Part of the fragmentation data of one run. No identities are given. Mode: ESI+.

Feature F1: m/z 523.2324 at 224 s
503.1750:185 495.9912:156 465.1865:213 438.2660:999 437.2632:391 422.3714:223 361.3894:163 316.2183:166 253.8907:184 200.9420:191 179.8428:159 168.1382:315 141.9547:160 134.1185:185 132.9157:152 128.9533:218

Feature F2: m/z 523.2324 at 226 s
508.3464:63 506.1904:61 505.4138:433 496.8882:46 486.9929:51 485.2406:29 479.1827:108 476.3722:64 470.3949:26 465.8889:29 465.1197:999 463.8586:31 463.1479:116 445.1875:44 441.2718:91 438.9933:38 438.2730:147 427.4290:18 425.1144:82 415.4812:57 388.2039:18 383.0354:18 381.1427:18 372.3523:42 356.3814:31 353.2817:29 338.9885:17 308.9329:42 282.2856:41 278.2846:22 275.0805:31 266.2510:38 217.1879:32 168.0699:140 154.0475:18 122.9375:23

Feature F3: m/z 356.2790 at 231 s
341.1938:38 339.2585:88 338.3559:159 325.2797:72 320.1065:38 299.1055:50 298.0468:45 297.1940:129 296.2715:47 287.3535:20 283.1996:24 280.1999:20 275.3219:49 273.1309:18 271.2289:36 261.2784:23 255.1583:26 247.2714:46 243.1006:86 241.2176:20 225.2278:27 221.1197:77 213.1719:23 201.0425:39 199.0873:105 195.1454:97 185.1206:75 168.2095:52 154.1116:195 140.1147:784 123.0257:999 121.1366:18 103.0264:36 95.1209:49 85.1065:47 84.0540:70

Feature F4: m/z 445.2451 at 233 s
429.1440:138 428.2375:82 427.3534:999 409.3927:499 401.2893:58 399.3666:139 391.4487:141 389.3253:41 387.3895:34 386.2386:36 385.1681:245 371.3517:21 369.1719:26 363.1010:168 360.9257:29 357.2319:24 349.3449:57 347.1836:22 341.0590:41 333.0781:137 331.0240:46 329.3399:52 326.3106:19 315.1868:27 305.3471:31 287.2634:30 283.2792:23 282.1924:25 271.2247:148 257.1639:62 244.2665:30 241.3026:20 221.2699:24 209.1805:20 197.2010:40 153.1038:20

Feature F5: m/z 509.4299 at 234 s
491.3735:150 479.3612:22 478.4728:299 473.3314:15 465.2488:12 449.2089:14 357.3066:38 356.2495:999 154.0779:337 123.1404:27

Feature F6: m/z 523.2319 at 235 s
514.9179:47 506.3000:48 505.3164:140 504.4970:222 492.3316:16 491.5981:29 487.3421:30 485.3194:15 479.2314:62 469.3419:13 466.4921:15 465.1640:999 463.0327:41 461.5042:13 449.1970:14 440.8606:57 438.7007:36 435.1891:29 425.1552:14 407.1294:20 402.2538:12 391.2139:21 388.7711:17 385.3385:15 381.4375:28 369.1366:16 365.3363:15 355.1741:24 335.2940:29 306.2451:17 298.6870:12 278.3392:16 251.2452:13 228.2640:18 195.1090:13 123.1012:20

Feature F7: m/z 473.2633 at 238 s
455.9570:85 455.2696:834 454.2099:167 441.1773:51 437.3021:999 429.2003:35 427.3115:93 420.8508:32 419.3315:25 417.2787:28 414.9539:134 413.2956:103 411.4289:45 409.1410:99 401.2177:31 400.1695:30 391.1249:100 379.2850:45 377.3009:112 367.1671:31 365.0838:37 363.2783:74 357.0966:69 353.2823:77 349.0327:84 345.3702:34 341.2477:60 337.1516:51 335.2394:64 321.0079:32 261.1966:35 241.1721:25 235.1124:27 199.0909:36 179.1268:25 120.9860:36

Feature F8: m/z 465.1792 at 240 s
447.3238:45 433.1568:999 409.1255:435 408.2917:17 387.1819:700 377.0949:36 369.2035:13 331.2400:48

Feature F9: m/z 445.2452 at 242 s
428.9536:497 427.2107:999 426.0966:76 419.0484:45 418.1844:41 417.3370:46 409.2480:354 403.1494:23 401.1055:175 399.2883:161 391.2305:150 386.9482:77 385.0774:98 375.2510:37 362.8321:121 361.1242:38 333.0820:278 329.3460:90 325.1734:62 324.0640:62 313.1263:72 305.0700:35 293.1774:20 265.1277:35 241.0523:51 235.1738:32 227.2551:59 222.9368:63 221.1045:124 157.1387:53 147.0671:63 126.0000:55 123.0216:35

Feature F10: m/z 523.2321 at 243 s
505.3929:87 504.4920:140 502.4556:17 491.2132:20 487.1860:39 484.2480:20 480.2309:12 479.3423:40 477.4490:10 465.1580:999 464.2248:20 463.1074:132 445.2424:10 440.9703:24 437.1038:14 425.1920:12 417.1745:18 408.2358:16 405.0910:10 403.2265:23 370.2346:20 355.3354:17 335.3258:21 331.3522:13 283.9487:14 240.2331:24 217.1966:27 133.1554:16

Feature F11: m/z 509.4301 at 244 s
491.3800:57 490.5558:14 478.3112:276 473.3537:11 465.1051:11 357.2434:15 356.1928:999 154.0333:246 122.9962:23

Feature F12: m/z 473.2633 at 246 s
409.1743:999 357.1486:258 311.8929:192 104.9263:214

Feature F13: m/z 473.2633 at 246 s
456.1958:175 455.2336:854 449.8631:61 446.7099:60 441.1621:88 437.2129:999 435.0892:42 427.2238:152 419.4342:54 417.2180:70 415.1409:431 412.2339:41 409.2162:138 403.1345:62 391.2590:51 387.8824:98 379.2415:67 378.3002:60 371.7755:65 363.3529:46 359.1208:70 357.1676:82 353.4200:78 351.8401:45 349.1629:58 347.2587:78 345.2036:70 327.2280:57 326.1218:48 299.2080:108 297.1013:41 284.7745:45 281.1041:52 249.0782:85 232.9964:72 121.0660:59

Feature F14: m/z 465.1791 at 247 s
447.2215:18 433.0519:999 409.0214:544 407.7493:10 387.0818:699 377.0164:33 369.1167:13 331.0357:45

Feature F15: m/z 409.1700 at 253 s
409.1746:999 391.1068:7 377.0912:168 331.1302:169 321.0288:8 313.1199:25 275.0679:6 245.0935:5 175.0150:7 147.0204:6 117.0099:8

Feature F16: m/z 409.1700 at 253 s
391.2504:35 377.0189:999 353.0490:30 331.0721:610 313.1325:11 245.0835:14

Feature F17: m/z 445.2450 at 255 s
429.2762:145 428.2024:64 427.3164:999 426.2645:77 417.3486:32 409.3400:162 401.3351:88 399.4584:92 391.2487:29 389.2741:32 387.1134:73 385.0887:53 381.3789:181 353.2354:52 341.3918:22 333.0649:32 298.2655:42 278.1469:164 272.0985:43 271.1791:159 215.1593:24 131.0756:67

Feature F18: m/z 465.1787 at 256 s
447.2102:12 433.0823:999 409.0395:538 387.1238:647 377.0498:34 369.2301:11 331.1018:47

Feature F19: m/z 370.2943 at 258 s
361.8213:10 339.2885:77 334.2030:25 314.2260:24 313.0924:19 312.1182:15 287.2262:11 257.2734:22 245.2370:17 230.2918:12 217.1826:86 206.2079:10 199.2349:227 175.1607:23 171.1797:10 161.1418:11 154.0913:355 149.1461:23 146.9902:12 139.0645:27 135.0267:13 123.0255:999 98.0566:88 95.0388:30 81.0588:75 79.0665:42

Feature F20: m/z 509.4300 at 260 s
492.2910:13 491.3083:74 479.2468:16 478.3018:291 477.2000:11 473.3553:19 465.2623:26 453.0984:20 451.0582:20 449.1033:10 357.2334:27 356.2248:999 154.0441:272 123.0886:21

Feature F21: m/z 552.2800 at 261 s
465.1793:999 464.4471:54 449.8767:54 433.1526:462 422.2943:41 409.1150:59 387.1941:399 377.0898:87 331.1299:131 292.1453:47 259.1362:43 211.0876:43 128.9114:41

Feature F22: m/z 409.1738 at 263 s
391.2022:53 377.0296:999 365.2772:13 353.0378:80 351.9584:71 351.0354:39 331.0817:573 321.0268:15 313.0970:14 245.0905:24 215.2393:11 189.0503:11 164.9622:17 133.0594:12

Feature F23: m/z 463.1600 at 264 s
463.1643:336 407.1015:999 351.0389:193 275.0078:162 177.0311:13 147.1167:15

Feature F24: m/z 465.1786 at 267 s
433.1747:999 409.1459:244 408.4043:20 387.1916:657 377.1234:27 369.2365:11 331.1833:49

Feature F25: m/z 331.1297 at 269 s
313.1385:35 301.0919:23 275.0193:999 271.1713:24 231.0186:409 226.9871:91 180.9560:98 174.9341:775 100.9615:59 99.0617:20 83.0380:139

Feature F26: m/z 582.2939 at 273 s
546.2114:48 495.1902:999 459.8946:46 439.1275:634 410.1739:58 369.1819:284 331.1210:51 313.1206:91 245.1494:43 195.0411:213 181.0233:43 179.9773:35 179.0502:42 165.1603:42 108.8433:35

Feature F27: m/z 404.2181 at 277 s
387.4376:386 386.3492:999 381.1935:32 376.2857:49 373.3512:33 368.3562:62 367.4112:69 363.1015:103 362.4337:43 359.1580:40 351.3496:101 349.1154:37 348.0907:98 347.3098:139 346.3211:77 345.1155:75 344.1761:92 343.2073:74 341.3411:47 329.2353:82 321.8963:105 312.1211:152 298.3460:57 291.7727:180 288.2568:29 284.8289:31 283.9280:45 276.2751:59 274.1772:30 249.2049:60 238.8661:64 228.1848:28 205.2258:165 191.1907:64 177.0986:69 123.1404:73

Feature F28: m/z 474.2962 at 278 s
455.3471:24 420.6707:18 387.1926:567 379.9077:16 372.3224:16 331.1297:999 275.0667:34 257.0703:16 256.2864:17 175.0142:33

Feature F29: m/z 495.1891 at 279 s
495.1897:276 439.1275:635 410.1778:13 383.1972:15 383.0651:50 369.1827:108 313.1197:61 283.1096:20 245.0936:88 195.0416:999 189.0311:40 181.0258:31 179.0466:16 165.0310:111 140.1432:44 127.0154:13 112.9995:23

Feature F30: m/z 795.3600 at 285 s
795.3542:103 778.1979:29 777.3417:79 775.1182:17 770.3866:11 761.2864:15 760.1357:32 759.2877:30 757.3288:11 750.9891:36 737.6841:16 736.1336:29 735.0670:47 711.0709:44 710.2599:12 709.4598:25 680.2484:16 679.3666:30 678.0850:20 677.1731:38 674.9738:10 665.3356:14 661.0252:12 651.9134:12 614.2527:22 600.4352:20 555.4193:27 545.3312:13 543.3094:28 493.4466:10 461.6793:12 441.2357:11 409.9304:30 409.0938:999 322.8809:17

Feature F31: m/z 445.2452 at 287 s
429.1528:273 428.1696:133 427.3210:999 409.3330:462 399.3643:237 396.3793:88 391.3321:190 389.0159:21 387.2954:58 386.3197:23 385.1502:168 381.2630:50 369.2860:33 367.2864:99 365.2994:19 362.9985:144 357.0587:38 353.2232:60 341.1605:87 334.2947:33 332.9950:29 326.0867:113 319.0392:39 313.1723:30 287.0890:88 281.2520:26 279.1177:52 257.3016:19 209.1476:23 202.9672:50 197.1594:28 108.8925:32

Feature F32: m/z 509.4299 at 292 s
500.4347:15 492.3070:17 491.2449:70 478.3829:291 453.1116:121 451.1548:15 449.2763:12 357.0845:33 356.2682:999 183.7931:12 154.0951:281 123.0013:45

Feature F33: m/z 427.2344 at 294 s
410.2673:712 409.1827:999 399.1358:54 395.3098:85 391.2631:515 385.1508:113 383.2629:79 381.1661:35 370.3651:35 369.1339:451 368.1292:40 367.2184:202 356.2769:58 352.8726:69 344.9025:221 342.9847:92 341.3522:81 335.3388:50 334.0596:103 329.3185:163 321.0708:107 315.2386:103 305.1138:46 299.1340:46 297.2292:50 294.8990:74 269.2303:812 249.0865:42 227.1617:41 184.9640:34 173.0050:33 151.1080:36 129.0232:160 111.0447:45 100.8879:130 84.9411:36

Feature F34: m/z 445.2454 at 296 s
436.9078:80 429.1479:330 428.2321:22 427.3214:999 426.3938:78 409.3966:387 401.4509:23 399.4741:39 391.3197:116 387.0982:203 385.2028:129 383.9076:41 381.4301:38 372.8810:36 371.3195:42 369.3433:121 363.8163:29 363.0440:40 361.1060:23 360.0314:52 353.4342:23 345.0559:110 339.9160:50 333.1730:114 327.0287:31 323.3018:27 320.9427:26 319.3870:86 301.2754:20 297.0362:36 269.2131:42 260.8373:22 244.1256:21 231.2196:32 227.1504:33 139.0789:29

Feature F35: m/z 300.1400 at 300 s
283.1227:789 282.2577:239 264.1602:50 259.1194:47 256.1057:69 244.1157:999 241.9690:199 240.1625:94 232.1058:116 222.9889:49 199.9664:190 199.0614:198 173.9933:105 172.8256:27 170.1707:31 168.1300:33 158.9993:29 157.0676:36 151.0544:133 144.9579:39 129.0031:99 124.0588:44 108.0682:38 106.1365:69 99.0740:53 68.9538:36

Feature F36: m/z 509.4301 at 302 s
491.2764:92 479.4137:14 478.3310:351 473.3122:13 453.1376:60 451.1282:11 449.2371:17 357.2053:13 356.2468:999 340.3277:29 339.4198:25 184.0068:26 154.0661:275 123.0180:25

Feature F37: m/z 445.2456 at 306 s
430.1146:38 429.0875:361 428.4434:70 427.3802:999 426.7531:92 418.8426:25 417.2693:43 413.3416:38 411.1560:45 409.3602:381 408.4396:64 403.2223:29 401.4180:96 399.2274:109 391.3319:39 389.2560:56 388.3887:44 387.2019:106 386.2116:54 385.1571:212 369.0930:25 363.1160:136 356.2007:32 351.1740:37 335.3524:31 333.1455:110 331.1815:39 327.1558:44 325.2737:28 269.3157:76 257.1258:24 220.9999:27 211.0197:28 191.0795:32 151.0893:24 121.0340:27

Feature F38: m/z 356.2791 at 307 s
356.2808:644 339.3219:72 325.0341:106 323.8447:11 321.1662:45 314.1620:53 299.0921:20 298.3337:40 297.2148:232 295.9727:53 290.2593:14 288.3406:29 285.1069:24 282.3262:76 270.2163:95 263.2663:55 256.2099:120 255.1438:12 254.2279:16 240.2716:76 230.2679:47 229.1785:32 201.0826:28 199.7681:11 199.1566:122 193.2182:35 185.0921:102 173.0914:24 171.1415:11 154.1453:161 148.9588:17 140.1422:862 135.9795:24 123.0448:999 99.0539:123 91.0053:35

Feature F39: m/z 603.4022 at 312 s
505.3241:47 470.7365:36 441.2401:207 419.4149:32 406.8014:35 361.2732:292 346.3722:36 343.2622:45 317.0623:108 308.2716:50 287.2365:999 269.2262:529 259.2418:87 245.2258:131 223.9670:29 206.0483:32 203.1800:160 189.1635:160 187.1476:45 175.1479:82 171.1167:55 164.9193:35 155.0104:607 149.1318:40 147.1181:42 137.8570:34 133.1022:46 125.0993:42 119.0856:40 103.0403:35 98.9836:58 93.1239:31

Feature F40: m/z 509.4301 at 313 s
491.3663:86 478.3811:290 454.2624:11 453.2281:68 451.1477:13 449.3715:15 395.4246:12 357.0864:15 356.2768:999 339.3167:27 154.0676:268 123.0098:29

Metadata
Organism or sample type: Homo sapiens
Instrument: LTQ Velos ETD
Run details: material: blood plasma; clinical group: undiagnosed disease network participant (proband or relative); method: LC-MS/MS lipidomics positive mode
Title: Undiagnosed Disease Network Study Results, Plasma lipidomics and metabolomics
